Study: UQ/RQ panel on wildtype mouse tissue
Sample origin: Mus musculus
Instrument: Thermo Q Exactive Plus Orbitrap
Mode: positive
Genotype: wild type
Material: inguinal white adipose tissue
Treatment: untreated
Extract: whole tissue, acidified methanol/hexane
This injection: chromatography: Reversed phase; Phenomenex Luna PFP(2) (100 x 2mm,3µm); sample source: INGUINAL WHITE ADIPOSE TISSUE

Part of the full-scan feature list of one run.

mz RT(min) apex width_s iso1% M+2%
716.7 8.55 9.1e3 1 - -
610.6 8.55 2.3e4 2 - -
874.8 8.55 1.5e4 7 - -
604.5 8.56 2.7e4 3 - -
943.7 8.56 2.3e4 3 - -
843.7 8.56 1.3e4 2 - -
771.6 8.56 1.2e4 1 - -
880.8 8.56 9.6e3 1 - -
970.7 8.56 9.4e3 3 - -
830.6 8.56 1.1e4 3 - -
877.7 8.56 1.0e4 1 - -
900.8 8.56 1.2e4 2 - -
688.5 8.56 2.0e4 29 - -
873.7 8.56 9.3e3 3 - -
804.6 8.56 8.8e3 3 - -
610.6 8.57 2.4e4 1 - -
857.7 8.57 2.4e4 2 - -
671.5 8.57 2.3e4 26 - -
815.6 8.57 1.6e4 2 - -
829.6 8.57 1.5e4 4 - -
774.6 8.57 1.3e4 1 - -
956.7 8.57 1.1e4 9 - -
656.5 8.57 9.6e3 1 - -
698.7 8.57 9.5e3 7 - -
729.5 8.57 9.4e3 3 - -
779.6 8.57 9.0e3 9 - -
730.6 8.57 1.5e4 3 - -
657.5 8.57 1.4e4 1 - -
771.6 8.57 1.2e4 1 - -
613.6 8.57 2.3e4 1 - -
877.7 8.57 1.5e4 1 - -
696.7 8.57 2.1e4 1 - -
628.5 8.57 2.1e4 2 - -
638.6 8.58 1.9e4 1 - -
656.5 8.58 1.1e4 2 - -
611.5 8.58 1.2e4 3 - -
604.5 8.58 2.3e4 1 - -
858.7 8.58 2.4e4 24 - -
857.7 8.58 2.4e4 1 - -
757.6 8.58 2.0e4 2 - -
877.7 8.58 1.2e4 2 - -
796.6 8.58 9.5e3 2 - -
743.5 8.58 9.3e3 3 - -
641.4 8.59 2.7e4 1 - -
830.6 8.59 1.3e4 8 - -
643.5 8.59 9.3e3 2 - -
725.5 8.59 9.0e3 7 - -
697.7 8.59 1.2e4 2 - -
657.5 8.59 1.8e4 1 - -
628.5 8.60 2.3e4 4 - -
638.6 8.60 1.9e4 3 - -
829.6 8.60 1.1e4 1 - -
696.6 8.60 2.3e4 1 - -
611.5 8.60 1.2e4 3 - -
668.6 8.61 3.1e4 2 56 -
645.5 8.61 9.9e3 2 - -
900.8 8.61 1.7e4 2 - -
610.6 8.61 2.6e4 2 - -
601.5 8.61 1.9e4 2 - -
657.5 8.61 1.8e4 1 - -
667.5 8.61 1.1e4 1 - -
962.7 8.61 1.1e4 8 - -
804.6 8.62 8.8e3 4 - -
774.6 8.62 1.4e4 3 - -
641.6 8.62 1.1e4 3 - -
873.7 8.62 1.1e4 7 - -
668.6 8.62 3.0e4 1 - -
613.6 8.62 2.9e4 1 - -
843.7 8.62 1.6e4 4 - -
877.7 8.62 1.5e4 1 - -
771.6 8.62 1.1e4 3 - -
829.6 8.62 1.1e4 2 - -
657.5 8.63 1.5e4 1 - -
661.5 8.63 1.4e4 3 51 -
659.5 8.63 1.4e4 1 - -
757.6 8.63 1.3e4 2 - -
817.5 8.63 8.9e3 2 - -
857.7 8.64 2.7e4 3 - -
658.5 8.64 2.1e4 19 - -
638.6 8.64 2.0e4 1 - -
862.8 8.64 9.9e3 2 - -
765.5 8.64 9.1e3 5 - -
943.7 8.64 2.2e4 3 - -
611.6 8.64 1.0e4 2 - -
684.4 8.64 9.8e3 1 - -
956.7 8.64 8.9e3 5 - -
628.5 8.64 2.0e4 2 - -
781.6 8.64 1.2e4 13 64 -
879.8 8.64 1.8e4 16 - -
774.6 8.64 1.5e4 2 - -
900.8 8.64 1.3e4 4 - -
817.6 8.64 1.2e4 3 69 -
719.5 8.64 1.1e4 4 - -
686.4 8.65 2.8e4 1 - -
757.6 8.65 1.5e4 1 - -
877.7 8.65 1.4e4 1 - -
829.6 8.65 1.4e4 1 - -
639.6 8.65 1.4e4 3 - -
878.7 8.65 1.3e4 2 - -
730.5 8.65 1.2e4 3 - -
797.6 8.65 1.2e4 3 - -
668.6 8.65 3.9e4 2 - -
661.5 8.65 1.3e4 6 - -
604.6 8.65 2.3e4 1 - -
646.8 8.65 1.3e4 4 - -
738.5 8.65 9.6e3 1 - -
972.7 8.65 8.9e3 2 - -
843.7 8.65 1.7e4 1 - -
657.5 8.65 1.3e4 1 - -
771.6 8.65 1.0e4 1 - -
714.7 8.65 9.6e3 4 - -
743.5 8.66 9.9e3 6 - -
643.5 8.66 9.4e3 3 - -
641.4 8.66 2.2e4 1 - -
659.5 8.66 1.6e4 2 - -
788.9 8.66 1.3e4 80 - -
697.6 8.66 1.2e4 1 - -
829.6 8.66 1.2e4 1 - -
771.4 8.66 9.2e3 1 - -
857.7 8.66 2.5e4 1 - -
862.6 8.66 9.0e3 6 - -
610.6 8.66 2.5e4 4 43 -
757.5 8.66 1.5e4 2 - -
725.5 8.66 8.9e3 3 - -
771.6 8.67 9.5e3 1 - -
774.6 8.67 1.3e4 1 - -
757.6 8.67 1.7e4 2 - -
877.7 8.67 1.4e4 3 - -
904.7 8.67 1.3e4 4 - -
874.8 8.67 1.3e4 7 - -
943.7 8.67 1.9e4 2 - -
843.7 8.67 1.4e4 2 - -
659.5 8.67 1.4e4 1 - -
817.6 8.67 1.2e4 1 - -
880.8 8.67 1.1e4 13 - -
771.5 8.67 8.8e3 3 - -
644.5 8.68 2.8e4 17 - -
774.6 8.68 1.5e4 2 - -
829.6 8.68 1.3e4 2 - -
854.6 8.68 1.2e4 1 - -
614.8 8.68 1.1e4 2 - -
656.5 8.68 8.9e3 2 - -
877.7 8.69 1.5e4 3 - -
970.7 8.69 9.0e3 9 - -
638.6 8.69 2.2e4 2 - -
766.5 8.69 2.1e4 8 - -
743.5 8.69 9.2e3 2 - -
943.7 8.69 1.9e4 2 - -
604.6 8.69 1.8e4 1 - -
697.6 8.69 1.2e4 1 57 -
657.5 8.70 1.8e4 3 - -
629.5 8.70 1.7e4 5 - -
888.7 8.70 1.4e4 5 - -
843.7 8.70 1.1e4 1 - -
966.7 8.70 9.4e3 12 - -
659.5 8.70 1.7e4 2 - -
725.5 8.70 1.1e4 4 - -
861.6 8.70 1.2e4 1 - -
817.6 8.70 1.2e4 2 65 -
697.6 8.70 1.2e4 1 - -
628.5 8.71 2.6e4 5 - -
843.7 8.71 1.6e4 1 - -
631.6 8.71 1.1e4 5 - -
774.6 8.71 1.2e4 1 - -
668.6 8.72 3.2e4 3 - -
843.7 8.72 1.5e4 1 - -
829.6 8.72 1.3e4 2 - -
771.6 8.72 1.3e4 3 - -
888.7 8.72 1.2e4 1 - -
817.6 8.72 1.1e4 1 - -
626.6 8.72 8.9e3 1 - -
950.7 8.72 1.7e4 4 - -
904.7 8.72 1.0e4 2 - -
656.5 8.72 9.2e3 1 - -
700.6 8.72 1.0e4 3 - -
629.5 8.73 1.7e4 2 - -
601.5 8.73 1.5e4 4 53 -
730.6 8.73 1.5e4 12 - -
646.8 8.73 1.5e4 4 - -
877.7 8.73 1.2e4 1 - -
833.6 8.73 1.1e4 10 - -
900.8 8.73 1.1e4 2 - -
715.5 8.73 9.1e3 4 - -
610.6 8.73 2.3e4 2 - -
843.7 8.73 1.4e4 2 78 -
772.6 8.73 1.1e4 3 - -
771.5 8.73 9.6e3 2 - -
817.5 8.74 1.1e4 5 - -
773.6 8.74 2.2e4 10 66 -
888.7 8.74 1.5e4 5 - -
829.6 8.74 1.2e4 1 - -
646.7 8.74 1.2e4 1 - -
714.7 8.74 1.1e4 4 - -
873.7 8.74 9.9e3 8 - -
857.7 8.74 2.4e4 2 - -
904.7 8.74 1.0e4 2 - -
689.5 8.74 1.2e4 22 - -
697.6 8.74 9.2e3 1 - -
851.7 8.75 9.5e3 2 - -
656.5 8.75 8.8e3 2 - -
